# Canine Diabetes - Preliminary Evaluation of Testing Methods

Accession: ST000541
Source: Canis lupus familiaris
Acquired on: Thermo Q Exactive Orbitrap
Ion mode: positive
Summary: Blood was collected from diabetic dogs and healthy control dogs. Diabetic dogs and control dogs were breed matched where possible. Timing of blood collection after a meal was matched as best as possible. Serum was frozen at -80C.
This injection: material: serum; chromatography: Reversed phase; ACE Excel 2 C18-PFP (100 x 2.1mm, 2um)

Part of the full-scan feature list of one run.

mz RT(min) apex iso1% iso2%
82.022 10.53 5.4e5 - -
289.154 10.53 3.4e5 18 -
226.179 10.55 1.3e6 14 -
266.172 10.55 9.6e5 14 -
182.599 10.55 3.4e5 29 -
190.086 10.55 9.1e5 13 -
89.507 10.57 1.2e6 - -
82.022 10.57 5.7e5 - -
102.006 10.57 3.1e5 - -
91.504 10.57 2.6e5 - -
124.543 10.57 2.8e5 - -
94.546 10.57 2.4e5 - -
405.283 10.59 4.2e5 21 -
387.273 10.59 4.1e5 28 -
242.632 10.59 4.1e5 26 -
422.310 10.59 2.4e5 26 -
323.145 10.59 1.9e5 - -
83.517 10.60 2.1e5 - -
227.163 10.61 1.2e6 14 -
89.507 10.61 9.8e5 - -
209.153 10.61 1.7e5 - -
89.008 10.62 1.8e5 - -
83.517 10.64 1.9e5 - -
82.537 10.64 2.8e5 - -
155.143 10.64 2.0e5 - -
89.507 10.65 1.1e6 - -
102.007 10.65 2.8e5 - -
83.517 10.66 2.1e5 - -
102.061 10.66 3.0e5 - -
199.180 10.67 2.6e5 - -
214.179 10.67 2.2e5 - -
237.086 10.67 8.4e5 12 -
256.107 10.68 7.3e5 15 -
79.018 10.68 2.0e5 - -
167.070 10.69 3.6e5 10 -
464.282 10.69 1.9e5 - -
89.507 10.70 1.0e6 - -
208.080 10.70 3.4e5 23 -
295.153 10.70 2.7e5 23 -
210.185 10.70 3.7e5 15 -
236.161 10.71 2.4e5 7 -
89.507 10.72 1.0e6 - -
82.022 10.72 5.9e5 - -
83.517 10.73 2.1e5 - -
82.022 10.73 5.3e5 - -
558.420 10.73 2.2e5 - -
88.076 10.74 2.6e5 - -
89.507 10.74 1.0e6 - -
91.504 10.75 3.1e5 - -
102.007 10.75 3.0e5 - -
82.537 10.75 2.9e5 - -
83.517 10.75 2.0e5 - -
89.008 10.75 2.0e5 - -
353.231 10.76 3.6e5 23 -
335.221 10.76 3.5e5 26 -
216.606 10.77 1.7e5 35 -
82.537 10.77 2.7e5 - -
193.973 10.78 1.8e5 - -
83.517 10.78 1.8e5 - -
340.193 10.78 1.8e5 28 -
327.140 10.79 1.8e5 - -
99.014 10.79 1.7e5 - -
89.507 10.79 1.1e6 - -
83.517 10.79 2.2e5 - -
82.022 10.80 6.0e5 - -
90.507 10.80 7.2e5 - -
95.044 10.80 2.8e5 - -
225.111 10.80 2.1e5 - -
90.507 10.82 7.5e5 - -
89.008 10.82 2.5e5 - -
83.517 10.82 2.1e5 - -
92.522 10.83 3.2e5 - -
102.061 10.83 2.9e5 - -
89.507 10.84 1.1e6 - -
102.008 10.84 2.1e5 - -
90.507 10.84 7.3e5 - -
82.022 10.84 5.7e5 - -
82.537 10.84 2.8e5 - -
83.517 10.85 2.1e5 - -
246.242 10.85 1.3e6 14 -
89.008 10.85 2.0e5 - -
89.507 10.86 9.6e5 - -
82.022 10.86 5.4e5 - -
187.126 10.86 3.8e5 - -
86.096 10.87 4.0e5 - -
127.056 10.87 2.6e5 - -
147.569 10.88 3.6e5 - -
296.091 10.88 2.2e5 17 -
112.075 10.88 5.7e5 8 -
148.549 10.88 5.4e5 - -
199.107 10.88 3.8e5 10 -
215.578 10.88 2.9e5 17 -
352.153 10.88 2.4e5 26 -
106.041 10.88 2.0e5 - -
311.127 10.88 1.9e5 18 -
136.062 10.88 1.9e5 - -
255.064 10.88 1.8e5 - -
89.008 10.88 1.8e5 - -
276.117 10.88 1.7e5 - -
467.094 10.88 2.0e5 23 -
157.554 10.88 1.6e5 - -
89.507 10.90 9.7e5 - -
82.022 10.90 5.5e5 - -
83.517 10.90 1.9e5 - -
90.507 10.90 8.2e5 - -
209.117 10.90 1.8e5 - -
261.109 10.91 3.0e5 - -
79.018 10.91 1.9e5 - -
70.012 10.92 6.0e5 - -
82.022 10.93 5.6e5 - -
92.522 10.93 2.8e5 - -
89.008 10.93 2.1e5 - -
174.559 10.93 8.0e5 17 -
195.072 10.93 6.5e5 22 -
291.119 10.93 3.1e5 17 -
83.517 10.93 1.8e5 - -
89.507 10.94 9.5e5 - -
353.229 10.95 1.2e6 20 3
512.334 10.95 1.1e6 27 6
205.614 10.95 7.8e5 25 -
313.236 10.95 5.9e5 20 -
348.273 10.95 2.4e5 19 -
235.113 10.95 2.1e5 28 -
83.517 10.95 2.2e5 - -
89.008 10.97 2.1e5 - -
104.532 10.97 1.6e5 - -
89.507 10.98 1.1e6 - -
90.507 10.98 8.6e5 - -
123.049 10.98 1.2e6 - -
82.022 10.98 5.7e5 - -
366.284 10.99 1.7e5 - -
89.507 10.99 9.1e5 - -
104.107 11.00 3.8e5 - -
275.644 11.00 3.4e5 25 -
83.517 11.00 1.9e5 - -
102.007 11.00 3.1e5 - -
95.044 11.00 2.9e5 - -
82.537 11.01 2.7e5 - -
327.140 11.01 2.4e5 18 -
223.096 11.01 4.4e5 16 -
89.507 11.02 1.0e6 - -
83.517 11.03 1.9e5 - -
261.109 11.04 6.8e5 14 -
239.127 11.04 1.9e5 - -
90.507 11.04 9.7e5 - -
89.507 11.04 1.1e6 - -
89.008 11.04 2.1e5 - -
222.119 11.05 3.3e5 - -
185.117 11.07 2.1e5 - -
235.113 11.07 2.0e5 31 -
192.138 11.07 9.6e5 15 -
205.614 11.07 9.4e5 22 -
313.236 11.07 8.7e5 20 -
251.163 11.07 5.9e5 17 -
295.226 11.07 5.6e5 20 -
327.140 11.07 3.8e5 18 -
348.273 11.07 3.7e5 20 -
274.101 11.07 2.1e5 32 -
213.600 11.07 1.8e5 25 -
90.507 11.08 8.9e5 - -
79.018 11.08 1.7e5 - -
405.283 11.08 6.2e5 24 -
195.174 11.08 3.1e5 12 -
199.169 11.09 2.3e5 14 -
88.076 11.09 2.6e5 - -
90.507 11.10 9.1e5 - -
83.517 11.10 1.9e5 - -
89.507 11.10 1.0e6 - -
70.012 11.10 5.6e5 - -
92.522 11.11 2.7e5 - -
616.462 11.11 1.9e5 - -
89.507 11.12 1.0e6 - -
89.008 11.12 2.1e5 - -
167.070 11.12 1.9e5 - -
500.379 11.13 2.0e5 29 -
102.006 11.14 2.8e5 - -
253.081 11.14 5.3e5 10 -
311.145 11.14 1.8e5 25 -
209.091 11.14 2.3e5 - -
89.008 11.14 2.2e5 - -
82.022 11.15 5.4e5 - -
102.008 11.16 2.4e5 - -
181.040 11.16 3.7e5 27 -
89.008 11.16 2.3e5 - -
82.537 11.17 2.8e5 - -
157.122 11.17 2.5e5 - -
196.096 11.18 4.1e5 - -
456.352 11.18 2.3e5 32 -
90.507 11.18 1.1e6 - -
134.044 11.18 5.9e5 - -
91.504 11.18 4.0e5 - -
89.008 11.18 2.2e5 - -
83.517 11.19 2.1e5 - -
89.507 11.19 1.0e6 - -
102.006 11.20 2.8e5 - -
90.507 11.21 1.0e6 - -
83.517 11.21 2.0e5 - -
412.326 11.22 2.7e5 24 -
82.022 11.23 5.4e5 - -
89.507 11.23 1.0e6 - -
102.061 11.23 2.9e5 - -
245.117 11.23 1.7e5 - -
83.517 11.23 1.7e5 - -
102.532 11.24 7.3e5 - -
70.012 11.24 6.4e5 - -
91.504 11.24 4.4e5 - -
83.517 11.25 1.9e5 - -
82.022 11.26 4.9e5 - -
168.085 11.26 1.8e5 - -
197.153 11.26 2.0e5 15 -
83.517 11.26 1.9e5 - -
90.507 11.27 1.2e6 - -
215.164 11.27 4.7e5 14 -
89.507 11.27 1.1e6 - -
79.018 11.28 1.7e5 - -
89.507 11.29 1.0e6 - -
83.517 11.29 1.7e5 - -
193.158 11.29 1.7e5 - -
134.044 11.30 5.0e5 - -
89.008 11.30 2.3e5 - -
82.022 11.31 5.0e5 - -
83.517 11.31 2.1e5 - -
90.507 11.32 1.1e6 - -
211.169 11.32 2.5e5 - -
268.187 11.32 4.5e5 - -
92.522 11.32 2.8e5 - -
89.507 11.33 1.1e6 - -
251.180 11.34 1.2e6 - -
174.601 11.34 4.2e5 - -
266.151 11.34 1.9e5 - -
83.517 11.34 1.8e5 - -
95.044 11.34 2.8e5 - -
102.007 11.34 2.7e5 - -
99.014 11.35 1.7e5 - -
90.507 11.35 1.2e6 - -
88.076 11.35 2.6e5 - -
225.195 11.36 4.0e5 12 9
166.097 11.37 1.9e5 - -
74.060 11.38 6.7e5 - -
70.012 11.38 5.0e5 - -
83.517 11.38 1.8e5 - -
89.507 11.38 1.1e6 - -
91.504 11.39 5.1e5 - -
89.008 11.39 2.9e5 - -
646.473 11.39 1.7e5 40 -
70.012 11.39 5.2e5 - -
331.247 11.39 2.3e5 21 -
229.122 11.40 4.0e5 16 -
83.517 11.40 1.7e5 - -
181.122 11.40 1.7e5 - -
273.253 11.41 3.3e5 18 -
376.201 11.41 2.2e5 33 -
167.537 11.42 2.1e5 - -
144.563 11.42 1.9e5 - -
123.033 11.42 1.7e5 - -
207.054 11.42 3.2e5 32 -
386.138 11.42 3.1e5 25 -
151.035 11.42 3.0e5 - -
152.552 11.42 2.0e5 30 -
149.023 11.42 1.9e5 - -
172.046 11.42 4.0e5 21 -
149.059 11.42 3.5e5 - -
310.101 11.42 3.5e5 17 -
103.054 11.42 3.3e5 - -
152.533 11.42 3.1e5 20 -
131.049 11.42 2.7e5 - -
193.572 11.42 2.4e5 27 -
345.111 11.42 2.2e5 - -
575.233 11.42 2.0e5 33 -
190.085 11.42 2.0e5 - -
493.352 11.42 1.7e5 65 -
164.060 11.43 1.1e6 20 -
186.055 11.43 8.8e5 18 -
229.049 11.43 8.1e5 22 -
173.046 11.43 5.4e5 18 -
249.562 11.43 4.7e5 27 -
151.533 11.43 4.4e5 20 -
145.530 11.43 2.9e5 - -
144.048 11.43 2.7e5 - -
330.075 11.43 2.7e5 9 -
156.071 11.43 2.5e5 27 -
174.044 11.43 2.4e5 - -
569.216 11.43 2.3e5 35 -
404.110 11.43 1.9e5 - -
289.048 11.43 1.9e5 - -
154.033 11.43 7.5e5 13 -
257.080 11.43 2.6e5 39 -
602.447 11.43 2.1e5 - -
350.090 11.43 1.9e5 - -
248.554 11.44 3.2e5 - -
301.074 11.45 4.3e5 18 -
171.137 11.45 2.3e5 - -
159.091 11.45 1.3e6 10 -
130.065 11.45 1.2e6 9 -
171.038 11.45 6.3e5 12 -
173.036 11.45 3.2e5 - -
146.060 11.45 2.8e5 - -
132.080 11.45 2.7e5 - -
187.086 11.45 1.9e5 - -
231.076 11.46 7.9e5 15 -
172.038 11.46 7.0e5 19 -
328.059 11.46 4.7e5 21 -
268.059 11.46 3.9e5 26 -
173.539 11.46 3.4e5 - -
350.206 11.46 2.4e5 29 -
147.068 11.46 2.1e5 - -
142.539 11.46 2.0e5 - -
246.065 11.46 1.9e5 25 -
170.539 11.46 1.9e5 - -
192.551 11.46 1.8e5 - -
183.565 11.46 3.7e5 18 -
89.008 11.46 2.6e5 - -
191.551 11.46 1.9e5 - -
151.525 11.46 1.8e5 - -
384.122 11.46 2.1e5 23 -
424.326 11.47 2.6e5 - -
82.022 11.48 4.3e5 - -
70.012 11.48 5.1e5 - -
172.169 11.48 3.0e5 12 -
89.008 11.48 2.2e5 - -
89.507 11.48 9.7e5 - -
449.326 11.49 2.5e5 51 -
558.421 11.50 3.0e5 - -
471.339 11.50 2.1e5 - -
91.504 11.50 5.1e5 - -
343.294 11.51 2.6e5 26 -
102.006 11.51 2.5e5 - -
251.127 11.51 1.9e5 20 -
200.083 11.52 3.5e5 21 -
427.313 11.52 2.9e5 47 -
83.517 11.52 1.9e5 - -
279.158 11.52 8.8e5 17 -
165.091 11.52 4.6e5 - -
89.008 11.52 2.8e5 - -
89.507 11.52 1.1e6 - -
102.061 11.52 2.6e5 - -
82.022 11.53 4.9e5 - -
151.075 11.53 3.6e5 - -
89.008 11.55 2.9e5 - -
92.522 11.55 2.4e5 - -
102.006 11.55 2.5e5 - -
169.158 11.56 3.4e5 - -
89.008 11.56 2.8e5 - -
73.065 11.57 2.8e5 - -
99.014 11.58 1.8e5 - -
514.394 11.58 3.4e5 - -
82.537 11.58 2.2e5 - -
89.008 11.59 3.1e5 - -
145.122 11.60 1.1e6 9 -
311.218 11.60 3.8e5 19 -
566.399 11.60 1.7e5 - -
289.236 11.60 1.3e6 18 2
73.065 11.60 8.2e5 5 -
83.517 11.60 1.7e5 - -
164.095 11.60 1.7e5 - -
184.609 11.61 2.3e5 - -
89.008 11.62 2.9e5 - -
405.300 11.62 2.5e5 14 -
89.507 11.62 1.1e6 - -
95.044 11.62 2.8e5 - -
70.012 11.63 4.9e5 - -
182.117 11.63 4.6e5 10 -
82.022 11.63 4.5e5 - -
295.226 11.64 9.6e5 19 -
169.122 11.64 2.1e5 - -
748.540 11.64 1.9e5 - -
544.386 11.64 2.2e5 63 -
348.273 11.64 2.0e5 - -
102.061 11.64 2.4e5 - -
92.522 11.65 2.3e5 - -
226.127 11.65 3.7e5 28 -
205.614 11.66 1.3e6 26 -
89.507 11.66 1.1e6 - -
313.236 11.66 7.3e5 22 -
140.068 11.66 1.1e6 - -
353.156 11.67 4.7e5 17 -
225.148 11.67 2.0e5 - -
522.875 11.67 1.7e5 - -
348.201 11.67 7.4e5 18 -
113.059 11.67 2.5e5 - -
89.008 11.68 2.6e5 - -
470.367 11.68 4.2e5 24 -
500.360 11.68 3.6e5 57 -
522.373 11.68 3.3e5 23 -
704.514 11.69 2.4e5 - -
91.504 11.70 5.7e5 - -
102.062 11.70 2.1e5 - -
540.365 11.70 2.2e5 30 -
89.507 11.70 1.2e6 - -
70.012 11.71 4.8e5 - -
89.008 11.71 3.1e5 - -
82.022 11.71 5.1e5 - -
102.007 11.72 2.4e5 - -
83.517 11.72 1.7e5 - -
89.507 11.74 1.1e6 - -
447.310 11.75 2.3e5 - -
469.834 11.75 2.1e5 46 -
478.347 11.75 4.5e5 17 -
319.189 11.75 3.5e5 22 -
660.488 11.75 3.0e5 32 -
